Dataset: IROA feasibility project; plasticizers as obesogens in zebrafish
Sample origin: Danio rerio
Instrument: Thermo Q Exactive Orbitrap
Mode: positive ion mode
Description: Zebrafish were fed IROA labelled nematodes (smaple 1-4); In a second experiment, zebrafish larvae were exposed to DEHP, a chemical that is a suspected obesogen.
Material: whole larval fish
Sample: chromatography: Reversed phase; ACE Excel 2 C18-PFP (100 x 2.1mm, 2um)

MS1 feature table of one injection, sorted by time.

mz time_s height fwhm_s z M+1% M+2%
83.037 373 7.8e4 6 - - -
85.076 374 8.0e4 16 - - -
306.081 374 8.9e4 2 1 16 -
82.022 374 5.3e4 11 - - -
77.999 375 5.7e4 5 - - -
90.504 375 6.2e4 16 - - -
164.994 375 7.6e4 105 - - -
122.547 376 4.0e4 13 - - -
83.536 376 9.2e4 11 - - -
102.055 376 8.3e4 69 - - -
75.055 376 5.5e4 57 - - -
170.100 376 5.7e4 3 - - -
131.049 376 4.7e4 3 - - -
99.505 376 3.9e4 4 - - -
257.147 376 3.7e4 3 - - -
155.079 377 2.5e5 2 - - -
125.097 377 2.1e5 3 - - -
109.074 377 2.0e5 3 - - -
194.088 377 1.8e5 2 - - -
173.103 377 1.0e5 2 - - -
177.957 377 9.0e4 90 - - -
149.059 377 7.8e4 2 - - -
161.003 377 6.9e4 104 - - -
162.002 377 5.8e4 84 - - -
188.068 377 5.2e4 2 - - -
167.083 377 5.1e4 3 - - -
103.054 377 5.0e4 3 - - -
76.039 377 4.3e4 193 - - -
163.997 377 3.7e4 87 - - -
131.081 377 2.6e5 52 - - -
137.069 377 1.5e5 3 - - -
256.057 377 7.5e4 3 - - -
108.536 377 6.7e4 2 - - -
113.069 377 6.5e4 2 - - -
141.071 377 5.0e4 88 - - -
138.091 377 4.4e4 2 - - -
97.029 377 5.4e4 2 - - -
84.081 377 7.5e4 9 - - -
81.014 378 5.8e4 43 - - -
108.518 378 5.4e4 6 - - -
87.004 378 4.6e4 41 - - -
143.040 378 1.3e5 109 - - -
224.041 378 3.7e4 2 - - -
129.066 379 9.2e4 59 - - -
191.138 379 5.8e4 2 - - -
118.123 379 1.9e5 5 - - -
108.081 379 3.6e4 15 - - -
173.078 381 4.0e4 16 - - -
309.166 381 3.5e4 2 2 40 -
175.118 381 5.2e4 2 - - -
275.074 382 1.4e5 2 1 11 -
83.037 382 6.4e4 4 - - -
228.133 383 1.2e5 3 - - -
220.116 383 5.9e4 2 1 16 -
70.514 383 4.0e4 15 - - -
119.001 384 8.0e4 123 - - -
268.104 384 2.2e5 2 - - -
90.521 384 6.7e4 2 - - -
77.999 384 6.6e4 8 - - -
290.085 385 4.4e4 2 - - -
323.068 385 5.4e4 2 - - -
113.059 386 1.5e5 13 1 5 -
252.075 386 5.5e4 2 2 30 -
83.037 387 7.1e4 3 - - -
83.536 389 8.9e4 13 - - -
90.504 389 7.6e4 8 - - -
116.546 389 3.8e4 5 - - -
219.134 389 3.9e4 2 - - -
185.627 389 2.5e5 5 2 23 -
241.104 390 4.5e4 2 - - -
370.245 390 5.6e4 5 1 20 -
287.076 390 3.7e4 1 - - -
212.110 391 1.5e5 3 1 14 -
219.125 391 3.0e5 3 - - -
190.993 391 6.7e4 114 - - -
189.123 391 4.6e4 3 - - -
133.097 391 3.7e4 53 - - -
239.102 391 9.9e4 2 - - -
112.050 391 7.7e4 2 - - -
90.549 392 6.5e4 5 - - -
313.515 392 6.0e4 3 3 55 -
123.080 392 1.4e5 11 - - -
220.647 392 5.7e4 2 2 22 -
220.116 392 5.1e4 2 - - -
228.133 393 9.7e4 2 - - -
267.133 393 4.0e4 2 - - -
140.107 393 9.9e4 10 - - -
87.092 393 5.2e4 63 - - -
150.091 393 5.0e4 3 - - -
241.104 393 4.1e4 2 - - -
77.999 394 6.8e4 5 - - -
124.037 394 5.1e4 67 - - -
90.521 395 7.3e4 7 - - -
77.999 395 6.9e4 7 - - -
207.639 396 1.1e5 2 2 23 -
70.514 396 3.8e4 11 - - -
287.076 396 5.7e4 2 2 30 -
99.014 397 1.2e5 100 - - -
112.050 397 6.9e4 2 - - -
159.112 397 8.7e4 2 - - -
119.551 397 6.4e4 3 - - -
201.043 397 1.1e5 2 1 8 -
220.117 397 1.0e5 2 1 15 -
98.536 397 7.9e4 3 - - -
228.133 397 7.0e4 2 - - -
118.030 397 4.9e4 3 - - -
139.562 397 4.6e4 2 - - -
128.556 397 4.3e4 2 - - -
111.060 397 3.8e4 3 - - -
108.043 397 3.5e4 2 - - -
85.076 398 1.0e5 59 - - -
110.044 398 5.9e4 2 - - -
170.544 398 1.3e5 2 2 11 -
115.075 398 8.1e4 3 - - -
182.052 398 7.1e4 2 2 13 -
265.078 398 6.8e4 2 - - -
243.097 398 5.0e4 2 - - -
197.078 398 4.7e4 2 - - -
117.055 398 4.5e4 2 - - -
216.099 398 6.0e4 10 - - -
166.122 399 7.7e4 9 - - -
124.087 399 1.4e5 91 - - -
126.043 399 6.2e4 2 - - -
240.179 399 2.8e5 2 1 12 -
134.045 399 2.7e5 3 1 4 -
212.149 399 1.1e5 2 - - -
90.503 399 7.6e4 6 - - -
83.037 399 6.5e4 10 - - -
279.075 399 4.2e4 2 - - -
179.128 400 9.0e4 3 2 22 -
222.644 400 1.1e5 2 2 26 -
224.110 400 1.1e5 2 1 12 -
232.128 401 2.2e5 2 - - -
339.193 401 1.8e5 2 3 55 -
210.062 401 8.5e4 2 - - -
299.082 402 5.5e4 2 - - -
128.118 402 4.9e4 59 - - -
111.092 402 3.5e4 56 - - -
247.167 403 1.1e5 20 - - -
243.126 403 7.5e4 2 - - -
83.536 403 9.8e4 32 - - -
250.093 403 4.6e4 2 - - -
218.138 403 4.8e4 2 - - -
316.671 404 4.3e4 2 2 26 -
90.550 405 6.9e4 7 - - -
171.065 405 4.7e4 3 - - -
100.076 405 4.6e4 23 - - -
189.076 405 4.5e4 2 - - -
234.123 405 8.0e4 5 1 15 -
112.050 405 3.6e4 2 - - -
176.972 406 1.5e5 306 - - -
186.956 406 1.3e5 191 - - -
243.125 407 8.9e4 2 - - -
70.514 407 4.1e4 16 - - -
283.086 407 1.6e5 2 2 26 -
186.149 408 5.4e4 2 - - -
159.065 409 7.1e4 3 - - -
260.159 409 4.8e4 3 - - -
240.105 409 2.3e5 2 1 13 -
247.120 409 4.5e4 2 - - -
239.099 409 3.9e4 2 - - -
180.159 409 6.0e4 2 - - -
189.123 410 9.6e4 2 - - -
152.128 410 3.9e4 2 - - -
201.073 410 3.7e4 2 - - -
97.514 411 1.3e5 100 - - -
215.655 411 3.8e4 2 - - -
165.112 411 7.5e4 3 - - -
83.037 411 6.8e4 8 - - -
187.094 411 5.6e4 2 - - -
170.117 412 7.3e4 2 - - -
219.711 412 5.8e4 9 - - -
296.843 412 8.2e4 2 3 43 -
211.094 412 6.4e4 4 - - -
228.133 413 4.5e4 2 - - -
274.140 413 1.2e5 3 - - -
90.521 413 1.0e5 1 - - -
266.121 413 5.9e4 3 - - -
180.102 413 4.7e4 2 - - -
124.112 413 8.2e4 5 1 11 -
232.128 413 2.1e5 2 - - -
224.110 413 9.5e4 2 - - -
175.613 414 3.9e4 2 - - -
122.096 415 1.8e5 5 1 11 -
129.055 415 1.0e5 2 - - -
125.031 415 3.9e4 2 - - -
210.112 415 1.2e5 9 - - -
154.990 415 1.0e5 228 - - -
122.528 415 4.0e4 3 - - -
90.550 415 7.2e4 8 - - -
83.037 415 6.7e4 1 - - -
236.077 416 2.3e5 2 - - -
77.999 417 6.8e4 8 - - -
183.099 417 5.5e4 3 - - -
143.106 417 4.2e4 3 - - -
260.074 417 1.4e5 2 1 10 -
295.128 417 9.5e4 2 1 17 -
168.042 417 5.6e4 2 - - -
70.514 418 4.0e4 3 - - -
166.086 419 4.1e4 3 - - -
252.105 419 5.9e4 2 - - -
260.124 420 1.2e5 2 - - -
181.072 420 7.1e4 2 - - -
224.127 420 6.0e4 2 - - -
188.039 420 1.5e5 2 2 15 -
296.097 420 1.1e5 2 1 14 -
173.129 420 6.8e4 2 - - -
176.531 420 6.4e4 2 - - -
318.079 420 5.2e4 2 - - -
168.065 422 9.2e4 2 - - -
83.037 422 6.9e4 16 - - -
70.514 422 4.3e4 9 - - -
111.044 422 1.8e5 2 1 7 -
122.528 422 1.7e5 2 - - -
129.055 422 1.6e5 3 1 6 -
147.065 422 5.7e4 2 - - -
169.047 422 4.3e4 2 - - -
134.037 423 1.4e5 3 - - -
101.060 423 8.8e4 3 - - -
178.123 423 2.8e5 8 1 13 -
134.044 423 2.3e5 2 1 4 -
90.507 423 4.3e4 4 - - -
111.522 423 3.9e4 21 - - -
83.517 424 3.8e4 24 - - -
256.176 424 2.3e5 2 1 12 -
284.207 424 9.6e4 2 1 15 -
130.065 424 3.5e4 10 - - -
139.052 425 7.0e4 2 - - -
168.102 425 4.1e4 2 - - -
79.520 425 6.1e4 19 - - -
77.999 425 6.2e4 13 - - -
123.536 425 6.1e4 2 - - -
114.531 425 5.9e4 2 - - -
135.044 425 3.6e4 3 - - -
126.039 426 9.0e4 2 - - -
208.133 426 1.1e5 4 1 15 -
223.108 426 5.9e4 2 - - -
172.618 426 6.0e4 2 - - -
241.104 427 3.6e4 2 - - -
141.806 428 6.0e4 12 - - -
83.517 428 4.4e4 4 - - -
111.522 429 3.8e4 5 - - -
89.507 429 1.6e5 56 - - -
212.206 429 6.5e4 12 - - -
185.128 429 4.8e4 2 - - -
90.521 429 1.1e5 12 - - -
241.105 430 3.7e4 2 - - -
184.096 431 2.2e5 2 1 11 -
359.196 431 5.3e4 2 2 51 -
275.109 431 5.3e4 3 - - -
108.536 431 4.9e4 1 - - -
102.061 433 3.6e4 10 - - -
138.091 433 6.6e4 2 - - -
173.030 434 5.9e4 103 - - -
70.514 434 4.1e4 7 - - -
231.170 434 3.7e4 2 - - -
203.091 434 4.8e4 2 - - -
181.083 435 9.8e4 3 1 11 -
141.091 435 7.5e4 3 - - -
201.620 436 1.1e5 2 - - -
138.128 436 9.2e4 4 1 11 -
197.612 436 5.8e4 2 2 27 -
83.517 436 4.9e4 8 - - -
172.618 436 4.3e4 2 - - -
228.133 436 4.0e4 4 - - -
83.037 436 7.1e4 13 - - -
232.633 437 4.1e4 2 - - -
90.521 437 9.4e4 4 - - -
102.091 437 8.8e4 3 - - -
177.113 437 8.2e4 5 - - -
90.503 438 8.2e4 4 - - -
353.219 438 5.0e4 4 1 22 -
83.536 438 9.1e4 4 - - -
146.151 438 4.3e4 2 - - -
189.076 439 4.8e4 2 - - -
206.102 439 4.4e4 2 - - -
171.065 439 4.1e4 4 - - -
155.041 439 3.8e4 2 - - -
338.144 439 5.2e4 2 2 43 -
91.524 440 1.1e5 70 - - -
229.154 440 8.5e4 3 1 12 -
255.943 440 3.9e4 44 - - -
305.156 440 2.1e5 2 1 14 -
283.174 440 1.9e5 2 1 15 -
161.065 440 7.3e4 2 2 18 -
328.232 440 4.4e4 2 - - -
209.078 440 4.0e4 3 - - -
223.093 441 2.0e5 2 1 13 -
183.101 441 7.9e4 2 - - -
168.065 441 4.0e4 2 - - -
201.112 441 4.0e4 2 - - -
239.068 441 3.7e4 2 - - -
246.169 441 4.2e4 2 - - -
250.144 441 3.8e4 2 - - -
90.506 442 5.3e4 2 - - -
152.947 442 5.1e4 146 - - -
70.514 443 4.6e4 8 - - -
111.522 443 4.5e4 15 - - -
253.117 443 4.3e4 2 - - -
139.123 443 7.3e4 3 - - -
181.072 443 5.2e4 2 - - -
321.841 443 3.6e4 3 3 50 -
180.051 444 8.0e4 2 2 27 -
90.507 444 5.2e4 2 - - -
199.128 444 5.2e4 4 - - -
197.612 444 4.1e4 2 - - -
208.553 444 2.3e5 2 2 21 -
315.071 444 2.2e5 1 2 28 -
380.050 444 2.0e5 2 1 15 -
167.526 444 1.6e5 2 2 11 -
196.026 444 1.2e5 2 2 18 -
201.620 444 8.4e4 2 - - -
108.536 444 5.2e4 2 - - -
190.036 444 5.1e4 2 - - -
334.054 444 3.6e4 1 - - -
167.034 444 3.7e4 1 - - -
302.194 445 1.0e5 2 1 17 -
222.148 445 8.5e4 2 1 14 -
198.120 445 5.1e4 12 - - -
96.526 445 5.3e4 15 - - -
225.109 446 8.3e4 22 - - -
73.532 446 5.3e4 55 - - -
90.521 446 9.9e4 4 - - -
83.037 446 7.0e4 3 - - -
97.534 447 4.2e4 14 - - -
91.528 447 3.6e4 63 - - -
77.999 447 5.8e4 14 - - -
70.514 447 5.0e4 7 - - -
73.532 447 6.8e4 12 - - -
314.179 447 5.4e4 2 - - -
113.096 447 4.7e4 3 - - -
319.136 447 4.3e4 2 - - -
74.060 448 1.1e5 50 - - -
83.517 448 4.8e4 11 - - -
130.509 448 4.6e4 43 - - -
90.550 449 7.3e4 5 - - -
228.133 449 6.7e4 2 - - -
82.022 449 1.4e5 56 - - -
90.503 449 9.1e4 9 - - -
102.006 449 4.7e4 9 - - -
228.095 449 3.6e4 2 - - -
223.107 450 1.1e5 2 1 10 -
244.128 450 7.9e4 2 - - -
156.966 450 6.1e4 105 - - -
236.110 450 3.5e4 2 - - -
83.537 450 6.8e4 2 - - -
299.146 450 4.1e4 2 - - -
136.112 451 5.1e4 3 - - -
170.081 451 4.2e4 2 - - -
197.078 451 5.4e4 2 - - -
100.510 452 1.6e5 94 - - -
83.517 452 5.3e4 5 - - -
125.059 452 4.9e4 4 - - -
102.060 452 4.8e4 5 - - -
82.022 453 1.6e5 12 - - -
349.183 453 1.3e5 2 1 13 -
327.200 453 1.1e5 2 1 15 -
159.065 453 7.8e4 2 - - -
361.233 453 6.9e4 3 2 45 -
239.125 453 4.4e4 2 - - -
94.521 453 4.6e4 15 - - -
171.065 453 8.9e4 2 - - -
244.128 453 2.2e5 2 - - -
236.110 453 9.7e4 3 1 15 -
90.505 453 7.0e4 5 - - -
132.102 453 4.7e4 2 - - -
220.116 454 1.8e5 2 1 17 -
138.122 454 1.4e5 2 - - -
150.121 454 9.0e4 6 - - -
259.170 454 8.4e4 2 2 20 -
83.037 454 5.9e4 2 - - -
216.134 454 4.3e4 2 - - -
302.176 454 3.9e4 2 2 41 -
313.162 454 5.3e4 2 1 18 -
116.107 454 5.1e4 2 - - -
89.507 454 1.9e5 27 - - -
142.164 454 6.3e4 2 - - -
70.514 454 4.4e4 4 - - -
294.083 455 2.0e5 2 1 11 -
196.037 455 4.6e4 2 - - -
174.113 455 4.3e4 2 - - -
156.102 455 4.0e4 2 - - -
131.106 455 1.1e5 10 1 10 -
166.144 455 8.2e4 9 1 12 -
123.554 455 7.0e4 10 - - -
90.507 455 5.5e4 4 - - -
90.548 455 9.6e4 5 - - -
117.091 456 1.0e5 9 - - -
215.124 456 8.6e4 4 - - -
186.019 456 5.7e4 82 - - -
243.182 456 5.4e4 4 2 26 -
230.150 456 5.1e4 2 - - -
194.175 456 1.4e5 9 - - -
73.065 456 1.2e5 11 - - -
83.037 456 6.4e4 2 - - -
103.032 456 6.9e4 21 - - -
195.993 457 4.5e4 113 - - -
135.062 457 3.8e4 8 - - -
169.086 457 3.0e5 2 1 9 -
209.078 457 1.4e5 2 1 8 -
